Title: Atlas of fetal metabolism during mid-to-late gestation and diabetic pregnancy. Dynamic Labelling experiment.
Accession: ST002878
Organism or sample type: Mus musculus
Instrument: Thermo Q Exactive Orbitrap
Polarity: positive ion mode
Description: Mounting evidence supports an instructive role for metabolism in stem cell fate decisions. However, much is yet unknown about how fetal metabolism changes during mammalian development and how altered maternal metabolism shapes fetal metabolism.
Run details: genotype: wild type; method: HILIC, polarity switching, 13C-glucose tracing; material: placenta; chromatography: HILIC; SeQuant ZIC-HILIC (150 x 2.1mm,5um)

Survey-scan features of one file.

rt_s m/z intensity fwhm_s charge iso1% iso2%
1591 153.1020 2.7e3 38 - - -
1591 199.0961 2.3e3 24 - - -
1594 202.2160 8.6e3 31 - - -
1594 113.1180 7.7e3 155 - - -
1594 314.3044 3.2e3 131 - - -
1594 855.7647 2.9e3 31 - - -
1594 482.4037 2.7e3 79 - - -
1594 526.8815 2.6e3 31 - - -
1594 275.2572 2.5e3 48 - - -
1598 212.0839 6.6e3 48 - - -
1598 689.7721 3.1e3 38 - - -
1598 291.1694 2.7e3 58 - - -
1598 460.8393 2.1e3 34 - - -
1601 813.7726 4.6e3 106 - - -
1601 158.0960 3.7e3 113 - - -
1605 488.4156 3.9e3 72 - - -
1605 124.0966 3.3e3 34 - - -
1605 392.2865 3.0e3 38 - - -
1605 327.0770 2.9e3 34 - - -
1605 223.1686 2.8e3 61 - - -
1605 72.0449 2.5e3 17 - - -
1608 625.7843 6.3e3 21 - - -
1608 274.8972 3.3e3 17 - - -
1608 93.0702 3.0e3 28 - - -
1608 319.8939 2.8e3 21 - - -
1612 90.0917 4.3e4 192 - - -
1612 304.2990 4.8e3 42 - - -
1612 729.7915 4.5e3 21 - - -
1612 672.7673 3.0e3 34 - - -
1612 225.1843 2.9e3 17 - - -
1612 127.0504 2.6e3 34 - - -
1612 165.0907 2.3e3 24 - - -
1615 716.7297 4.2e3 72 - - -
1615 261.1589 3.4e3 93 - - -
1618 141.1022 2.8e3 24 - - -
1622 128.9747 3.7e3 35 - - -
1622 128.9316 3.5e3 75 - - -
1622 258.2421 2.4e3 28 - - -
1625 572.8035 4.7e3 52 - - -
1625 100.0396 3.6e3 62 - - -
